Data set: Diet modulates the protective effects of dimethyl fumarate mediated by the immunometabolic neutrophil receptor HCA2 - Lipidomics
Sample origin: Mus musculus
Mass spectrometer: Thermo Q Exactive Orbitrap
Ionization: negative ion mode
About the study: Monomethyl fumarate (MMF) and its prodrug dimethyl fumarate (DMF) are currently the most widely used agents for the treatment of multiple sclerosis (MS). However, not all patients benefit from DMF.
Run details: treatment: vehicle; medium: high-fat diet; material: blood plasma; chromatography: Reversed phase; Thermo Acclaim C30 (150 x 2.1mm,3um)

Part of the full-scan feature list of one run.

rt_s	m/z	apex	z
585	2565.666	1.2e5	1
585	2495.675	1.1e5	-
588	782.534	5.1e5	1
588	1014.569	3.1e5	-
588	899.566	2.8e5	-
588	1626.164	2.6e5	-
588	2544.678	2.0e5	-
588	2554.682	2.0e5	-
588	2673.648	1.0e5	-
591	1657.130	7.0e5	1
591	791.607	6.9e5	1
591	1713.108	4.5e5	1
591	1739.121	4.1e5	1
591	1619.109	3.6e5	1
591	1683.144	3.4e5	-
591	1648.147	2.7e5	-
591	1633.119	2.5e5	1
591	2508.671	2.2e5	-
591	1628.100	2.2e5	1
591	2533.676	1.8e5	-
591	2535.686	1.7e5	-
591	1793.099	1.7e5	-
594	1065.513	8.0e5	1
594	1747.090	7.5e5	1
594	919.617	4.8e5	1
594	1815.078	3.8e5	-
594	976.551	3.3e5	1
594	1781.097	2.9e5	1
594	946.534	1.7e5	-
594	987.604	1.6e5	-
594	1875.092	1.2e5	-
598	1133.501	3.1e5	-
598	1032.539	2.7e5	1
598	851.566	1.6e5	-
598	1044.539	1.5e5	-
598	894.547	1.3e5	-
601	777.541	7.4e5	-
601	848.546	4.4e5	1
601	816.518	4.2e5	1
601	708.547	4.0e5	-
